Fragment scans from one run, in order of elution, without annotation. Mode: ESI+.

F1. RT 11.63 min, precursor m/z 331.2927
(189.145,100)
(123.116,96)
(129.020,96)
(121.132,91)
(273.256,91)
(275.247,89)
(298.873,87)
(329.290,78)
(243.229,74)
(232.276,72)
(237.180,70)
(131.132,65)
(110.091,54)
(244.131,43)
(110.108,24)
(110.123,20)

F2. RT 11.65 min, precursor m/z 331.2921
(329.290,100)
(199.054,66)
(160.160,63)
(123.116,62)
(305.263,62)
(152.129,59)
(134.137,54)
(201.193,49)
(288.207,45)
(263.203,34)
(119.123,30)
(319.237,24)
(123.149,23)
(147.034,17)
(329.247,11)

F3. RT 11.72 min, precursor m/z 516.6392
(429.462,100)
(451.348,75)
(361.346,68)
(513.522,49)
(237.157,48)
(457.503,47)
(193.117,45)
(457.462,42)
(514.534,41)
(455.449,39)
(459.441,38)
(226.992,36)
(186.190,35)
(307.320,35)
(496.415,34)
(151.178,34)
(291.216,34)
(359.310,34)
(431.479,34)
(175.137,33)
(207.103,33)
(235.196,33)
(291.251,33)
(469.408,33)
(179.137,32)
(457.417,32)
(165.102,32)
(320.341,32)
(333.265,32)
(363.245,31)

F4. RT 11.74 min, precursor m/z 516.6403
(451.351,100)
(361.348,80)
(158.994,78)
(449.335,73)
(106.970,61)
(275.261,58)
(304.188,57)
(114.089,53)
(139.136,53)
(513.512,53)
(235.197,52)
(403.366,52)
(458.473,52)
(123.102,51)
(161.134,51)
(277.203,51)
(303.949,50)
(471.464,50)
(291.184,49)
(386.759,49)
(324.219,48)
(419.311,48)
(429.413,48)
(429.493,48)
(459.447,48)
(295.219,47)
(412.261,47)

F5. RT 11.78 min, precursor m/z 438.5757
(367.248,100)
(253.159,94)
(193.173,68)
(349.309,68)
(242.292,65)
(371.291,61)
(253.201,60)
(142.081,59)
(179.106,59)
(186.225,59)
(309.296,59)
(76.097,57)
(197.152,57)
(234.280,57)
(320.189,57)
(322.308,56)
(405.304,56)
(436.347,56)
(123.065,54)
(214.261,54)
(317.797,54)
(111.103,52)
(301.183,52)
(262.246,51)
(125.094,50)
(251.140,50)
(125.132,49)
(228.274,49)
(313.204,49)
(377.306,49)
(264.210,48)
(278.198,48)
(122.120,46)
(257.220,45)
(304.127,45)
(317.042,45)

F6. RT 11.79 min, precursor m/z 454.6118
(181.125,100)
(125.129,80)
(420.352,74)
(277.284,69)
(407.346,68)
(325.239,66)
(295.211,65)
(250.246,62)
(124.144,61)
(225.198,61)
(391.073,61)
(191.225,59)
(231.901,57)
(277.245,57)
(135.117,55)
(209.126,55)
(267.192,55)
(355.311,55)
(396.373,55)
(267.137,54)
(361.253,54)

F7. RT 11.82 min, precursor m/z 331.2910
(329.284,100)
(252.836,58)
(177.172,52)
(193.129,52)
(315.277,51)
(159.129,48)
(163.151,46)
(105.021,45)
(244.229,45)
(291.117,45)
(261.148,44)
(219.157,43)
(105.096,42)
(109.129,42)
(203.117,40)
(204.085,40)
(179.114,38)
(275.229,38)
(123.117,35)
(271.159,35)
(259.231,34)
(276.230,34)
(322.979,33)
(239.098,31)
(213.112,25)
(315.832,24)
(161.174,19)
(219.841,14)
(189.931,10)

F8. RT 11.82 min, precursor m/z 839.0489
(431.028,100)
(363.022,63)
(227.011,54)
(522.742,19)
(499.037,19)
(433.038,14)
(567.037,14)
(295.018,13)
(315.280,12)
(364.039,12)
(432.041,12)
(333.312,11)
(501.571,11)
(606.571,10)
(501.378,10)
(635.072,10)
(477.495,10)
(569.648,10)
(576.615,10)
(373.399,10)
(446.994,10)
(643.027,10)
(713.722,10)
(306.297,9)
(351.245,9)
(703.818,9)
(523.036,9)
(247.187,9)
(295.173,9)
(349.263,9)
(480.684,9)
(494.746,9)
(558.558,9)
(568.416,9)
(605.728,9)
(649.595,9)

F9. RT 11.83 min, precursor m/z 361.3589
(159.002,100)
(191.027,63)
(227.026,52)
(242.257,48)
(165.171,45)
(263.233,45)
(221.219,41)
(313.280,41)
(149.064,37)
(239.145,37)
(295.224,37)
(197.169,35)
(189.038,33)
(278.172,33)
(343.263,33)
(161.023,32)
(195.118,32)
(162.133,31)
(227.007,31)
(90.997,30)
(299.242,30)
(299.280,30)
(303.260,30)
(113.046,29)
(251.234,29)
(315.280,28)
(359.304,28)
(261.212,26)
(305.247,26)
(359.278,25)
(179.112,24)
(265.174,24)
(249.171,22)
(307.204,22)
(277.223,22)
(221.171,16)

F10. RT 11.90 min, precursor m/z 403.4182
(343.230,100)
(333.309,60)
(387.297,59)
(306.225,58)
(136.149,55)
(351.286,52)
(161.135,51)
(347.321,50)
(195.139,49)
(251.178,48)
(333.284,48)
(285.202,47)
(313.263,47)
(317.268,47)
(151.184,46)
(263.222,46)
(347.253,46)
(249.230,45)
(331.280,45)
(371.340,45)
(401.246,45)
(237.164,44)
(345.321,44)
(401.281,44)
(125.054,43)
(337.212,43)
(355.413,43)
(401.374,43)
(401.481,43)
(109.127,42)
(203.071,42)
(227.003,42)
(333.255,42)
(166.097,41)
(217.125,41)
(262.238,41)

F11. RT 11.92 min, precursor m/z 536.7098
(536.715,100)
(534.482,14)
(533.483,13)
(533.677,12)
(533.417,12)
(534.745,11)
(251.188,10)
(496.395,9)
(199.149,9)
(190.109,8)
(534.707,8)
(239.150,8)
(263.196,8)
(434.407,8)
(391.308,8)
(533.517,8)
(145.135,8)
(165.091,8)
(446.445,8)
(534.140,8)
(534.958,8)
(261.221,7)
(292.088,7)
(314.343,7)
(139.118,7)
(359.381,7)
(501.603,7)
(161.143,7)
(179.223,7)
(298.254,7)
(516.526,7)
(215.179,7)
(350.922,7)
(446.475,7)
(457.434,7)
(515.522,7)

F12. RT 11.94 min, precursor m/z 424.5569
(172.214,100)
(200.255,40)
(139.071,39)
(293.257,29)
(221.206,25)
(357.124,23)
(75.089,22)
(97.125,22)
(123.072,22)
(155.050,22)
(149.065,21)
(96.113,20)
(173.226,20)
(266.218,20)
(363.266,20)
(137.169,20)
(210.099,20)
(421.330,20)
(181.138,19)
(201.256,19)
(247.235,19)
(298.109,19)
(223.146,19)
(225.226,19)
(308.159,19)
(359.226,19)
(313.225,19)
(155.104,18)
(265.221,18)
(319.345,18)
(358.261,18)
(156.144,18)
(122.091,17)
(125.136,17)
(357.240,17)
(125.056,17)

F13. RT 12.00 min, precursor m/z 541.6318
(474.421,100)
(539.740,93)
(135.040,90)
(227.014,88)
(539.434,81)
(538.749,79)
(295.240,78)
(203.089,70)
(139.157,69)
(539.476,68)
(203.158,67)
(337.161,67)
(485.546,65)
(496.032,64)
(251.138,62)
(317.237,62)
(538.796,60)
(167.153,59)
(457.514,58)
(48.974,57)
(153.202,57)
(182.211,57)
(539.464,57)
(381.408,54)
(483.521,54)
(123.075,53)
(211.150,53)
(423.383,53)
(538.667,53)
(108.980,52)
(539.570,52)

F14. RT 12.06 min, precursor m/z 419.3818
(417.368,100)
(402.407,88)
(361.233,64)
(207.147,63)
(107.071,59)
(121.087,55)
(221.163,55)
(293.195,55)
(331.244,49)
(363.326,49)
(258.174,48)
(188.186,47)
(221.125,47)
(321.301,46)
(417.486,46)
(260.087,45)
(361.337,45)
(195.144,44)
(237.162,43)
(250.238,43)
(53.054,42)
(249.168,42)
(343.256,42)
(97.087,41)
(158.996,41)
(332.300,41)
(207.180,40)
(224.214,40)
(248.286,40)
(361.863,40)
(401.301,40)
(63.036,39)
(235.182,39)
(307.218,39)
(171.096,38)
(301.224,38)

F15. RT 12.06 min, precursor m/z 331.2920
(296.171,100)
(135.128,87)
(176.893,87)
(229.147,80)
(179.156,74)
(199.045,70)
(119.109,69)
(121.083,69)
(304.199,67)
(329.263,67)
(263.181,66)
(123.064,64)
(273.174,64)
(273.227,59)
(167.141,57)
(231.151,57)
(118.088,52)
(276.153,51)
(197.168,49)
(292.255,44)
(303.273,36)

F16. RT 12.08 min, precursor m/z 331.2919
(273.205,100)
(192.149,98)
(293.207,96)
(193.082,91)
(329.262,91)
(165.131,89)
(314.228,87)
(298.995,85)
(137.930,77)
(212.148,77)
(197.116,72)
(253.956,72)
(265.195,72)
(284.224,72)
(207.182,64)
(238.119,30)
(194.118,21)

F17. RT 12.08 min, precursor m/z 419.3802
(417.385,100)
(359.253,78)
(417.379,76)
(235.107,66)
(417.340,66)
(171.097,63)
(363.290,62)
(286.016,57)
(365.767,56)
(205.201,55)
(217.128,54)
(287.229,54)
(333.266,54)
(359.350,54)
(365.219,54)
(289.192,53)
(331.207,53)
(125.045,52)
(287.188,51)
(332.261,51)
(357.319,51)
(221.194,49)
(275.220,48)
(333.238,48)
(349.259,48)
(389.306,47)
(399.293,47)
(417.414,47)
(417.464,47)
(123.069,46)
(263.180,46)
(346.322,46)
(362.281,46)
(238.196,45)
(345.297,44)
(401.356,44)

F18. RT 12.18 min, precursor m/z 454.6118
(452.354,100)
(171.080,73)
(137.127,65)
(281.266,59)
(137.092,58)
(344.303,57)
(193.154,56)
(109.121,55)
(381.172,55)
(121.127,53)
(138.087,51)
(389.322,51)
(420.819,51)
(163.142,50)
(309.227,50)
(249.311,49)
(317.270,49)
(167.174,48)
(191.116,48)
(135.067,47)
(274.326,47)
(385.334,47)
(451.403,47)
(180.072,45)
(195.144,45)
(383.293,45)
(387.247,45)
(400.998,45)
(123.141,44)
(203.880,44)
(419.432,44)
(371.281,43)

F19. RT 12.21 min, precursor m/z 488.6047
(296.358,100)
(150.168,46)
(446.528,42)
(486.461,42)
(218.967,40)
(297.369,40)
(161.159,36)
(340.294,33)
(123.066,32)
(210.266,30)
(347.410,30)
(107.109,29)
(226.839,29)
(465.236,29)
(193.198,27)
(485.412,27)
(347.288,27)
(95.112,26)
(222.961,26)
(233.167,26)
(351.253,26)
(391.412,26)
(155.063,26)
(235.177,26)
(277.160,25)
(316.227,25)
(346.416,25)
(375.398,25)
(215.108,25)
(226.997,25)
(347.325,25)
(485.497,25)

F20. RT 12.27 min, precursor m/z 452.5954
(228.285,100)
(193.131,31)
(256.320,28)
(321.174,27)
(153.085,26)
(103.975,26)
(228.219,25)
(263.191,25)
(359.271,25)
(261.177,25)
(420.068,25)
(401.867,24)
(259.088,23)
(280.244,23)
(200.245,23)
(331.305,23)
(257.323,22)
(409.270,22)
(414.379,22)
(277.273,22)
(449.383,22)
(93.091,21)
(179.109,21)
(209.124,21)
(255.177,21)
(111.143,21)
(142.185,21)
(138.099,20)
(205.239,20)
(291.249,20)
(450.378,20)
(221.163,20)
(283.247,19)
(307.154,19)
(334.249,19)
(169.123,19)

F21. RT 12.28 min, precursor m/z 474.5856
(225.198,100)
(135.034,81)
(245.173,80)
(263.180,75)
(471.433,75)
(165.129,67)
(315.272,65)
(250.251,60)
(401.324,58)
(195.147,57)
(206.093,57)
(413.433,55)
(173.156,54)
(191.152,53)
(135.084,50)
(116.080,49)
(121.130,48)
(174.158,48)
(349.351,48)
(265.237,47)
(415.329,47)
(172.150,46)
(373.382,46)
(387.405,46)
(415.398,46)
(137.090,45)
(193.164,45)
(303.304,45)
(305.197,45)
(373.355,45)
(394.365,45)
(137.139,44)
(179.116,44)
(417.349,44)
(389.376,43)

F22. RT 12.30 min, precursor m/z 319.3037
(264.218,100)
(259.184,98)
(263.221,94)
(186.022,92)
(205.129,87)
(230.182,87)
(191.112,81)
(122.121,77)
(179.028,75)
(251.184,73)
(203.152,71)
(303.215,69)
(302.322,62)
(317.256,62)
(278.202,60)
(179.148,56)
(94.893,54)
(169.123,48)

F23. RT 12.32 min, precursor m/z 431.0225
(159.001,100)
(90.999,24)
(429.357,23)
(429.405,21)
(122.134,16)
(429.373,15)
(375.335,15)
(123.070,14)
(169.012,14)
(177.134,14)
(258.248,14)
(276.233,14)
(311.871,13)
(293.199,13)
(361.308,13)
(363.272,13)
(428.406,13)
(311.368,12)
(269.173,12)
(363.354,12)
(155.136,12)
(173.133,12)
(277.200,12)
(367.257,12)
(312.377,12)
(314.125,12)
(401.368,12)
(221.243,11)
(263.194,11)
(355.306,11)
(387.351,11)
(227.004,11)
(317.255,11)
(327.216,11)
(399.341,11)
(303.305,11)

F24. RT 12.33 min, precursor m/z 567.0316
(227.004,100)
(564.518,24)
(158.999,19)
(565.495,16)
(564.747,12)
(114.117,7)
(386.240,7)
(295.181,7)
(506.677,7)
(137.090,6)
(271.041,6)
(310.235,6)
(343.364,6)
(353.357,6)
(451.314,6)
(501.595,6)
(165.134,6)
(390.339,6)
(417.361,6)
(563.761,6)
(564.787,6)
(305.277,6)
(564.455,6)
(124.141,6)
(193.124,6)
(321.280,6)
(325.282,6)
(445.493,6)
(123.149,6)
(137.130,6)
(183.104,6)
(284.109,6)

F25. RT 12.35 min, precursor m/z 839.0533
(363.011,100)
(431.013,93)
(227.000,72)
(499.020,52)
(567.021,41)
(432.019,28)
(431.062,23)
(500.017,22)
(635.028,20)
(214.182,20)
(263.161,20)
(835.909,20)
(414.289,19)
(91.011,18)
(232.952,18)
(522.713,18)
(592.613,17)
(480.298,17)
(361.197,16)
(421.450,16)
(319.292,16)
(115.102,16)
(249.932,16)
(371.329,16)
(399.017,16)
(411.329,16)
(479.326,16)
(711.473,16)
(764.845,16)
(835.803,15)
(337.235,15)
(457.429,15)
(504.674,15)
(793.872,15)
(275.155,15)
(327.254,15)

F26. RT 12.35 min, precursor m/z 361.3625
(159.001,100)
(301.213,83)
(90.995,65)
(181.025,46)
(122.118,44)
(179.110,44)
(179.174,44)
(119.032,43)
(235.193,43)
(105.090,41)
(192.146,41)
(261.192,41)
(233.180,40)
(251.192,40)
(100.104,39)
(189.175,39)
(344.426,38)
(359.357,38)
(305.278,37)
(231.199,36)
(359.312,36)
(246.079,35)
(301.279,35)
(222.173,34)
(303.255,33)
(123.103,31)
(242.210,31)
(178.168,30)
(253.133,30)
(291.221,30)
(316.368,30)
(217.047,29)
(316.223,29)
(293.242,28)
(345.232,28)
(249.168,27)

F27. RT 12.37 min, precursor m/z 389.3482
(387.323,100)
(277.204,43)
(387.280,40)
(179.025,35)
(173.160,27)
(235.210,27)
(193.129,27)
(193.153,26)
(331.218,26)
(139.140,25)
(187.184,24)
(255.181,24)
(302.276,23)
(323.224,23)
(241.905,23)
(204.133,22)
(263.182,22)
(331.257,22)
(253.033,22)
(295.250,22)
(319.300,22)
(177.121,21)
(185.022,21)
(299.225,21)
(307.197,21)
(373.324,21)
(123.071,21)
(287.228,21)
(229.226,20)
(324.253,20)
(296.079,19)
(371.304,19)
(235.146,19)
(241.172,19)
(291.148,18)
(330.320,18)

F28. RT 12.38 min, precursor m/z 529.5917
(527.558,100)
(527.518,56)
(159.000,53)
(527.523,49)
(264.220,45)
(487.510,41)
(224.158,36)
(473.544,34)
(161.126,33)
(394.301,33)
(207.145,33)
(273.278,33)
(526.729,33)
(418.397,32)
(330.251,31)
(167.196,31)
(488.592,31)
(275.196,30)
(307.216,30)
(337.266,30)
(389.278,30)
(433.348,30)
(501.341,30)
(139.044,29)
(278.877,29)
(293.199,29)
(386.029,29)
(128.144,29)
(217.171,29)
(327.198,29)
(387.368,29)
(465.372,29)
(513.527,29)
(527.642,29)
(395.112,28)
(435.854,28)

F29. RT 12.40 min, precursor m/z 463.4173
(463.419,100)
(461.470,27)
(191.078,24)
(403.314,16)
(393.309,15)
(375.340,14)
(461.387,14)
(179.151,13)
(249.246,12)
(235.208,12)
(417.433,12)
(309.112,11)
(137.091,11)
(171.110,11)
(403.423,11)
(231.198,11)
(127.142,11)
(265.215,11)
(237.162,10)
(373.445,10)
(159.004,10)
(333.241,10)
(444.402,10)
(123.070,10)
(403.377,10)
(404.240,10)
(133.134,10)
(238.298,10)
(404.380,10)
(428.341,10)
(194.170,9)
(261.195,9)
(347.273,9)
(394.404,9)
(400.427,9)
(207.151,9)

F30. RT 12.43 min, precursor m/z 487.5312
(487.537,100)
(485.523,63)
(485.478,58)
(159.003,44)
(227.010,41)
(485.413,39)
(429.443,39)
(485.928,34)
(217.102,30)
(277.243,29)
(417.442,29)
(359.276,29)
(113.083,28)
(429.396,28)
(451.367,28)
(471.454,28)
(279.189,27)
(421.421,26)
(123.150,25)
(333.359,25)
(430.463,25)
(278.265,24)
(336.269,24)
(403.421,24)
(368.338,24)
(443.427,24)
(445.361,23)
(449.048,23)
(455.721,23)
(331.348,23)
(350.330,23)
(377.351,23)
(377.428,23)

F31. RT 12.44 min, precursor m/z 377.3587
(375.344,100)
(377.362,55)
(375.277,49)
(238.042,35)
(133.133,32)
(205.172,28)
(119.112,26)
(236.197,26)
(261.211,26)
(317.260,25)
(175.076,24)
(221.179,24)
(359.357,23)
(223.152,23)
(315.335,23)
(316.258,23)
(332.358,23)
(107.992,21)
(123.109,21)
(219.200,20)
(331.347,20)
(267.218,19)
(281.169,19)
(147.019,18)
(193.136,18)
(339.289,18)
(354.705,18)
(375.420,18)
(165.091,18)
(174.989,18)
(319.306,18)
(295.235,17)
(309.228,17)
(317.310,17)
(332.231,17)
(345.328,17)

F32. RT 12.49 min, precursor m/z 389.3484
(389.346,100)
(387.296,10)
(373.314,7)
(274.235,7)
(253.206,7)
(234.086,7)
(341.282,6)
(177.133,6)
(189.031,6)
(237.163,6)
(200.253,6)
(245.216,6)
(387.378,6)
(333.365,6)
(265.232,6)
(335.320,6)
(343.291,6)
(97.090,6)
(344.409,6)
(362.254,6)
(167.127,6)
(249.247,6)
(371.311,6)
(233.183,6)
(325.249,6)
(97.047,5)
(159.004,5)
(375.303,5)
(229.927,5)
(331.311,5)
(363.327,5)
(318.209,5)
(359.268,5)
(176.104,5)
(221.166,5)
(235.181,5)

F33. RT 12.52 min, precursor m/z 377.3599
(375.323,100)
(377.357,73)
(219.144,56)
(333.240,38)
(121.124,37)
(171.149,37)
(123.102,36)
(249.220,34)
(307.226,34)
(224.182,34)
(237.176,34)
(144.138,31)
(225.170,31)
(287.233,31)
(193.123,31)
(247.107,31)
(357.250,31)
(148.091,30)
(171.003,30)
(317.289,30)
(375.428,30)
(163.111,29)
(274.204,29)
(251.201,28)
(267.183,28)
(270.148,28)
(261.214,27)
(359.342,27)
(174.054,27)
(162.156,26)
(169.082,26)
(251.179,26)
(331.342,26)
(167.948,25)
(255.287,25)
(319.256,24)

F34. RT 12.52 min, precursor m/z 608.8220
(608.816,100)
(520.706,99)
(538.711,72)
(284.357,67)
(158.997,54)
(605.529,40)
(351.311,36)
(227.001,35)
(318.282,33)
(607.038,32)
(319.259,30)
(405.372,30)
(109.126,30)
(267.254,30)
(271.114,30)
(297.212,30)
(537.563,30)
(508.658,29)
(455.453,28)
(111.070,28)
(313.206,28)
(451.355,28)
(512.408,28)
(200.988,27)
(293.177,27)
(493.341,27)
(606.597,27)
(152.105,27)
(351.277,27)
(509.147,27)
(606.797,27)
(123.084,26)
(239.183,26)
(259.229,26)
(334.284,26)
(403.411,26)

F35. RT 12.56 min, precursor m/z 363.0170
(361.329,100)
(361.373,99)
(159.008,70)
(227.013,51)
(303.270,38)
(287.238,24)
(305.304,24)
(305.246,22)
(361.260,19)
(321.246,18)
(307.249,17)
(267.194,17)
(177.821,16)
(210.899,16)
(229.106,16)
(219.189,16)
(265.180,16)
(301.297,16)
(303.239,16)
(245.184,15)
(123.074,15)
(221.248,15)
(273.260,15)
(275.307,15)
(360.420,15)
(207.058,15)
(261.215,15)
(295.244,15)
(301.184,15)
(319.311,15)
(165.094,14)
(179.152,14)
(91.948,14)
(193.138,14)
(203.238,14)
(263.297,14)

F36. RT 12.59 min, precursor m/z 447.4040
(445.451,100)
(235.196,46)
(445.479,45)
(401.374,42)
(429.413,36)
(217.198,34)
(372.222,33)
(111.144,31)
(239.106,31)
(445.399,30)
(297.244,28)
(387.325,28)
(209.136,27)
(319.239,27)
(337.313,27)
(233.174,26)
(123.078,25)
(263.154,25)
(387.275,25)
(289.227,25)
(444.350,25)
(165.134,24)
(229.925,24)
(429.308,24)
(444.438,24)
(444.481,24)
(179.036,24)
(193.133,24)
(319.266,24)
(386.410,24)
(200.872,23)
(265.186,23)
(357.332,23)
(191.029,23)
(403.358,23)
(132.997,22)

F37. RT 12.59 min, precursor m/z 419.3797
(417.358,100)
(417.402,83)
(401.342,49)
(401.402,47)
(417.489,46)
(273.246,41)
(306.220,40)
(344.247,40)
(323.221,38)
(154.019,38)
(127.069,36)
(330.291,36)
(301.252,35)
(235.191,33)
(417.308,33)
(336.378,33)
(123.074,32)
(291.245,32)
(331.348,32)
(345.374,32)
(112.075,31)
(277.256,31)
(293.222,31)
(360.235,31)
(163.115,30)
(177.144,30)
(206.148,30)
(255.220,30)
(329.276,30)
(331.275,30)
(331.401,30)
(361.299,30)
(375.269,30)
(109.053,29)
(165.042,29)
(189.187,29)

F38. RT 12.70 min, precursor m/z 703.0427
(431.014,100)
(363.011,61)
(227.003,57)
(699.638,35)
(499.020,24)
(700.782,21)
(700.647,21)
(700.820,18)
(699.781,16)
(522.716,14)
(699.678,14)
(699.586,13)
(700.741,12)
(311.218,11)
(295.004,11)
(365.288,11)
(384.018,10)
(567.021,10)
(375.342,10)
(363.069,10)
(405.333,10)
(251.174,9)
(309.252,9)
(487.423,9)
(700.121,9)
(347.272,9)
(349.235,9)
(430.928,9)
(698.832,9)
(339.088,9)
(434.808,9)
(271.051,9)
(430.886,9)
(365.008,9)
(159.003,8)
(363.358,8)

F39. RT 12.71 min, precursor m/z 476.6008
(474.463,100)
(263.256,68)
(459.444,64)
(247.184,63)
(474.444,57)
(417.390,54)
(474.496,53)
(277.244,47)
(205.094,47)
(273.136,46)
(349.240,46)
(207.189,45)
(233.202,45)
(237.170,44)
(153.093,43)
(165.133,43)
(474.406,42)
(158.995,42)
(261.184,42)
(347.304,40)
(135.146,39)
(314.241,39)
(329.900,39)
(361.327,39)
(419.273,39)
(172.156,38)
(209.121,38)
(291.293,38)
(474.554,38)
(221.163,37)
(343.310,37)
(349.349,37)
(415.308,37)
(266.154,36)
(267.178,36)
(277.203,36)

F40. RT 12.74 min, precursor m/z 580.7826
(492.665,100)
(159.001,89)
(510.676,67)
(242.978,66)
(221.167,65)
(578.489,61)
(578.549,57)
(182.206,55)
(227.006,55)
(244.002,55)
(577.499,52)
(580.777,51)
(137.163,50)
(112.145,49)
(239.159,47)
(197.163,46)
(578.721,42)
(325.405,41)
(350.063,41)
(445.516,41)
(509.519,41)
(526.689,41)
(536.489,41)
(405.315,40)
(545.636,39)
(338.419,38)
(351.259,38)
(447.333,38)
(504.495,38)
(505.447,38)
(536.741,38)
(191.150,37)

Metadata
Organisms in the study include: Acropora, Porites
Mass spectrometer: maXis
Sample: transect sample: A; material: coral or algae tissue disc; extract: 70% methanol; setting: Malden island; method: maXis qTOF positive mode
Study: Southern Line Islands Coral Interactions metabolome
